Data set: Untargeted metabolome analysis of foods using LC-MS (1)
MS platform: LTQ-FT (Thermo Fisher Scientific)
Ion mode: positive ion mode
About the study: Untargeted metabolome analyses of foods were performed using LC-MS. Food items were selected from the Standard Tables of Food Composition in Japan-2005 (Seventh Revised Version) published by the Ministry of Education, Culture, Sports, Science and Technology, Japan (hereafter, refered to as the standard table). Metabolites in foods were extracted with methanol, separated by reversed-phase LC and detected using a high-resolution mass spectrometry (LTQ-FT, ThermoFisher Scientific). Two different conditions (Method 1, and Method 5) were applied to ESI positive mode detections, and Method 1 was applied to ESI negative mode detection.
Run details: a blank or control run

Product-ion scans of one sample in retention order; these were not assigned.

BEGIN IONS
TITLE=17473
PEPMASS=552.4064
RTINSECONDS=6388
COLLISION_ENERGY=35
423.0792 175
432.7503 155
434.4008 242
461.9598 303
477.9374 174
479.7095 178
490.6518 165
493.8192 629
507.9392 999
508.8182 418
509.5961 162
513.0165 154
529.1971 430
543.2573 776
END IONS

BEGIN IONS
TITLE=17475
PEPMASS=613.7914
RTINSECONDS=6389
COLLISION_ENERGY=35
376.1292 92
482.0064 136
485.8680 999
523.4332 511
534.0554 222
567.8924 202
570.5838 364
595.4240 847
END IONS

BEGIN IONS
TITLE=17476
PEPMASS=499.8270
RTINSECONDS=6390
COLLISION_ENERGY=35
249.2061 323
333.0591 212
384.3992 441
416.4720 777
419.8405 157
453.8831 586
472.8531 194
478.4776 999
490.8731 776
END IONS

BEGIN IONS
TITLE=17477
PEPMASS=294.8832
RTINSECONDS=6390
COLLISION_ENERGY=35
119.1556 101
222.0840 65
249.0198 134
277.0114 999
279.1833 70
END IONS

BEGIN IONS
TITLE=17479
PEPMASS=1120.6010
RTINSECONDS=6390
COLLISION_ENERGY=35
391.6002 164
861.3022 431
1030.2783 999
1047.2294 527
END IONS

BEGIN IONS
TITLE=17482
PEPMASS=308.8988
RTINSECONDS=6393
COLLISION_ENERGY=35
263.8211 302
264.8120 364
266.9296 154
268.1134 799
290.9928 999
295.3148 848
END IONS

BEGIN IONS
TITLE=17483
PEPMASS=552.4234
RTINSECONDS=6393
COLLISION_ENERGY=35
363.4191 305
405.6946 268
423.0507 439
434.0724 225
462.7168 382
477.7449 999
479.4919 600
506.0400 285
507.9096 748
509.9316 224
514.9630 511
520.7256 492
537.9252 296
544.3281 617
END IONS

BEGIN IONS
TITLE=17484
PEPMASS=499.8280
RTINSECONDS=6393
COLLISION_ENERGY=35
432.1438 999
436.9534 364
440.8605 754
453.0849 834
481.9130 628
END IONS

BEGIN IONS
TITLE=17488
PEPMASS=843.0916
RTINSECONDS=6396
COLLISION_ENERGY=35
725.6806 373
731.4606 999
END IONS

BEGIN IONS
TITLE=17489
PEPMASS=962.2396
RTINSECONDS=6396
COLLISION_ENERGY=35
325.5611 999
833.6774 908
END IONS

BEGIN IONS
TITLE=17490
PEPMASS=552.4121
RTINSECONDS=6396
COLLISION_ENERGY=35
364.0424 254
377.9412 293
461.8652 222
464.8460 647
477.6891 284
505.9960 196
507.7054 810
508.5870 999
509.7670 494
515.0252 383
515.8238 291
521.4393 360
530.3323 248
543.5439 260
END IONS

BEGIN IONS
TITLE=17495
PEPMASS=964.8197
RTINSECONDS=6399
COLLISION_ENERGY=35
413.4005 431
642.4014 478
665.9012 533
759.5514 546
815.4612 999
872.5612 913
876.5881 723
END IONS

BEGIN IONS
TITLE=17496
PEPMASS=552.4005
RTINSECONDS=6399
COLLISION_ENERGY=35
464.0466 153
467.1147 149
477.8296 503
478.9723 318
498.9928 999
507.8340 274
523.3867 282
524.5056 91
END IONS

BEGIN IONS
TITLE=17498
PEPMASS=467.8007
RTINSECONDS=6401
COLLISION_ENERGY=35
324.1609 27
363.8250 62
377.8414 999
391.9419 19
393.7265 33
395.1649 20
395.8779 42
408.9102 397
421.9478 49
422.9690 193
426.9058 29
431.0741 19
449.8422 27
453.0790 35
END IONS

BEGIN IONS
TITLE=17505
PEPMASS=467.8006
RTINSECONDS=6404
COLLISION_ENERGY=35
332.2079 37
339.2253 148
377.8397 999
381.3263 44
394.0044 126
408.8340 301
421.7743 52
422.6711 145
425.2859 145
440.0647 100
445.0027 104
450.0539 42
451.6533 93
452.9128 74
END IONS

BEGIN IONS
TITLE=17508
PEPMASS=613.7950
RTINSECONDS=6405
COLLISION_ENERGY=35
440.0977 191
481.0627 759
523.6052 891
524.4899 999
541.0036 301
END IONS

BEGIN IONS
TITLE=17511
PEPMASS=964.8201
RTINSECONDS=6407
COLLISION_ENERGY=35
324.6844 740
537.0557 368
742.6569 468
772.2879 272
917.8461 999
919.5508 447
END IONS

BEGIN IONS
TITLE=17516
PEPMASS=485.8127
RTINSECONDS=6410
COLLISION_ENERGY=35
458.9436 999
END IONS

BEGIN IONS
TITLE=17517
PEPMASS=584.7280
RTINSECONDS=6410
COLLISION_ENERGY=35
390.4939 103
494.8608 541
510.8605 999
554.5311 91
END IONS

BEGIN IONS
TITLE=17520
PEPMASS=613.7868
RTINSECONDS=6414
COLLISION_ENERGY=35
507.7806 999
567.9063 881
END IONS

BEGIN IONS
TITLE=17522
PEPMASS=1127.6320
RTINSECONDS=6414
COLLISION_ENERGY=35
1091.3849 999
END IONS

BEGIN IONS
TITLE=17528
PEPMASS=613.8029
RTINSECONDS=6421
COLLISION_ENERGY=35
269.2109 999
523.8020 654
END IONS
